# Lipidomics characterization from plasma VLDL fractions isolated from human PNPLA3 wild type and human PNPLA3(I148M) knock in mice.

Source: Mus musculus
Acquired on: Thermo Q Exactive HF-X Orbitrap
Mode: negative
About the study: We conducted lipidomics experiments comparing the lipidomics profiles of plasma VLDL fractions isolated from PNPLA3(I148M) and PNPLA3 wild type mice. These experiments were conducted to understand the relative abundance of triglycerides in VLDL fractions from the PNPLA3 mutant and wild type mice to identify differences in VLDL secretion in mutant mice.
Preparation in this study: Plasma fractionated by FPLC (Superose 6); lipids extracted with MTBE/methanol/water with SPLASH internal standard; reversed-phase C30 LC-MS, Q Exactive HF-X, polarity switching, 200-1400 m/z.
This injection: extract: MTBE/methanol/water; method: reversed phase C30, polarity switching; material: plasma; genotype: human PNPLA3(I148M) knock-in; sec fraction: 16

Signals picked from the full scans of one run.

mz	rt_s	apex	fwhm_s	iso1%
235.926	3	7.5e6	4	-
231.932	3	3.8e6	4	-
352.854	3	2.5e6	3	-
207.931	3	5.7e5	4	-
233.931	3	5.3e5	4	-
248.904	16	4.0e5	13	-
248.897	18	3.1e5	18	-
231.932	29	1.5e6	4	-
212.911	29	3.1e5	4	-
225.897	30	3.0e5	5	-
248.902	32	5.4e5	6	-
249.047	36	5.0e5	49	-
248.904	45	3.7e5	9	-
358.899	50	4.8e5	42	-
312.911	53	3.8e5	38	-
560.876	54	2.6e5	39	-
346.872	57	2.5e6	40	-
348.870	57	1.9e6	40	-
350.867	57	3.6e5	30	-
249.043	58	5.3e5	33	-
201.802	59	1.6e7	3	-
219.892	59	2.4e6	4	-
221.889	59	2.3e6	4	-
200.805	59	1.6e6	3	-
203.799	59	1.4e6	3	-
206.839	59	4.3e5	4	-
205.839	60	2.1e7	4	-
207.836	60	2.0e7	4	-
257.819	60	1.6e7	4	-
255.822	60	1.5e7	4	-
209.833	60	6.5e6	4	-
259.816	60	6.3e6	4	-
297.869	60	2.9e6	4	6
339.916	60	1.6e6	4	9
221.851	60	1.5e6	4	27
203.844	60	1.3e6	4	-
261.813	60	1.2e6	4	-
256.822	60	1.2e6	4	-
258.819	60	1.1e6	4	-
301.863	60	1.0e6	4	-
299.829	60	1.0e6	4	-
219.845	60	1.0e6	4	-
301.826	60	8.9e5	4	-
221.842	60	7.6e5	4	-
211.831	60	7.5e5	4	-
223.886	60	7.2e5	4	-
343.910	60	5.1e5	4	-
267.848	60	4.6e5	4	-
208.837	60	4.2e5	4	-
225.846	60	3.2e5	4	-
229.920	60	3.1e5	4	-
238.932	60	2.8e5	4	-
316.961	60	2.7e5	6	-
215.868	61	2.0e6	4	-
217.865	61	1.1e6	5	-
265.851	61	9.4e5	4	-
295.874	61	2.4e5	4	-
257.939	62	2.6e5	12	-
227.071	68	2.4e5	9	24
248.902	69	5.1e5	29	-
305.119	71	3.1e5	10	22
242.176	72	2.6e5	11	-
201.802	74	7.5e5	4	-
275.824	74	6.7e5	4	-
273.828	74	5.8e5	5	-
248.905	74	3.7e5	9	-
249.041	75	2.9e5	12	-
209.095	77	5.9e5	9	11
225.072	79	8.7e5	8	6
536.975	79	3.4e5	10	-
448.042	80	2.3e5	14	-
205.839	83	1.8e6	4	-
207.836	83	1.8e6	4	-
215.868	83	9.5e5	4	-
217.865	83	6.4e5	4	-
209.833	83	5.7e5	4	-
237.126	83	5.6e5	10	14
273.828	83	3.0e5	4	-
225.897	83	2.6e5	5	-
293.176	85	7.8e5	9	19
249.048	85	4.6e5	15	-
239.129	85	3.9e5	8	-
409.108	88	2.7e5	9	25
265.158	94	3.8e5	12	15
231.932	99	1.2e6	4	-
207.836	99	1.0e6	4	-
215.868	99	1.0e6	4	-
205.839	99	9.4e5	4	-
217.865	99	6.2e5	6	-
265.148	99	5.9e5	11	15
248.902	99	5.4e5	32	-
248.985	100	6.5e5	73	-
249.041	101	3.0e5	13	-
297.153	104	3.7e5	13	-
249.045	106	5.3e5	8	-
248.906	106	2.5e5	7	-
248.897	108	3.9e5	14	-
248.954	110	2.8e5	27	-
311.169	121	6.3e5	14	22
358.977	123	4.9e5	9	18
430.958	123	3.7e5	9	17
426.964	124	1.2e6	10	16
312.971	124	8.3e5	9	17
249.041	124	2.8e5	5	-
316.965	124	2.4e5	9	-
249.046	134	5.5e5	33	-
248.902	137	5.4e5	6	-
249.041	137	3.4e5	9	-
249.049	140	4.4e5	9	-
248.899	145	5.6e5	7	-
325.184	145	5.0e5	14	20
248.954	147	2.5e5	19	-
337.906	147	2.5e5	215	-
249.046	147	5.5e5	14	-
248.903	153	5.7e5	8	-
249.042	165	4.5e5	9	-
235.926	167	6.4e6	5	-
231.932	167	3.9e6	4	-
352.854	167	1.7e6	4	-
215.868	167	1.5e6	4	-
539.788	167	1.4e6	4	-
469.782	167	1.3e6	4	-
205.839	167	1.3e6	4	-
207.836	167	1.2e6	3	-
225.897	167	1.2e6	6	-
660.711	167	1.1e6	4	-
511.793	167	1.1e6	4	-
217.865	167	1.0e6	3	-
207.931	167	6.7e5	5	-
299.919	167	4.7e5	4	-
259.936	167	4.4e5	6	-
232.931	167	3.8e5	5	-
212.882	167	3.7e5	4	-
227.894	167	3.6e5	4	-
224.860	167	3.2e5	10	-
498.786	167	2.9e5	4	-
311.169	167	2.5e5	5	-
346.872	168	1.2e7	4	2
356.901	168	2.6e6	45	-
350.868	168	1.5e6	4	-
560.876	168	1.3e6	4	-
358.899	168	1.0e6	100	-
257.939	168	9.5e5	4	-
312.911	168	9.4e5	32	-
426.968	168	6.9e5	4	-
248.901	168	6.1e5	9	-
562.874	168	5.7e5	4	-
210.884	168	5.5e5	4	-
233.931	168	5.2e5	5	-
314.909	168	4.5e5	20	-
235.926	174	1.6e7	5	5
225.897	174	3.0e6	4	-
231.932	174	2.7e6	5	-
215.868	174	2.6e6	5	-
207.931	174	1.4e6	5	-
205.839	174	1.1e6	4	-
233.931	174	1.1e6	5	-
210.884	174	6.1e5	5	-
248.905	174	4.7e5	8	-
257.939	174	4.3e5	5	-
212.882	174	4.1e5	5	-
250.981	174	3.6e5	6	-
247.983	174	3.2e5	6	-
249.045	176	6.3e5	16	-
248.985	181	6.8e5	20	-
249.045	187	5.7e5	9	-
280.940	189	9.5e5	4	-
312.919	189	4.9e5	6	-
248.901	197	5.7e5	16	-
249.050	201	3.7e5	15	-
573.391	202	2.6e6	10	32
248.905	205	4.5e5	12	-
248.944	208	2.4e5	23	-
485.339	210	8.4e5	8	24
235.926	211	7.9e6	4	4
231.932	211	2.4e6	4	-
233.931	211	6.3e5	4	-
207.931	211	6.0e5	4	-
257.939	211	2.8e5	4	-
248.903	215	5.7e5	5	-
249.041	215	3.0e5	4	-
248.954	218	3.0e5	7	-
249.045	219	5.5e5	4	-
248.985	221	7.3e5	50	-
249.042	225	4.6e5	9	-
248.942	225	2.5e5	20	-
248.968	230	1.4e6	13	-
231.932	232	7.2e5	4	-
235.926	238	1.6e7	4	4
231.932	238	5.5e6	4	-
207.931	238	1.5e6	4	-
233.931	238	1.3e6	4	-
249.046	238	6.4e5	12	-
362.876	238	4.8e5	5	-
426.968	238	4.5e5	4	-
257.939	238	3.9e5	4	-
250.981	238	2.9e5	5	-
249.042	244	4.4e5	4	-
249.004	244	2.5e5	9	-
248.902	250	5.9e5	12	-
